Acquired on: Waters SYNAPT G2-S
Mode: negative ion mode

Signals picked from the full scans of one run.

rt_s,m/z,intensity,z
171,828.502,1.5e2,-
171,164.896,1.4e2,-
175,134.007,5.3e2,-
175,339.200,2.0e2,-
175,107.050,1.4e2,-
178,297.900,4.3e2,-
178,420.842,2.9e2,-
178,326.905,2.5e2,-
178,143.935,2.0e2,-
178,530.281,1.9e2,-
178,178.978,1.3e2,-
183,114.989,2.9e2,-
183,290.886,2.4e2,-
183,511.855,2.1e2,-
183,100.933,2.1e2,-
183,766.386,2.0e2,-
183,765.389,1.8e2,-
183,767.546,1.5e2,-
187,685.355,4.0e2,-
187,546.284,2.0e2,-
187,507.814,1.9e2,-
187,764.524,1.4e2,-
187,565.801,1.1e2,-
191,194.905,6.4e2,-
191,218.982,2.6e2,-
191,335.891,2.5e2,-
191,238.931,2.5e2,-
195,261.135,7.9e2,-
195,339.869,6.3e2,-
195,365.890,5.1e2,-
195,254.919,3.8e2,-
195,723.368,3.3e2,-
195,713.352,2.9e2,-
195,667.310,1.4e2,-
195,669.359,1.1e2,-
199,394.892,3.2e2,-
199,762.509,2.9e2,-
199,439.887,1.9e2,-
199,262.857,1.9e2,-
203,376.087,3.8e2,-
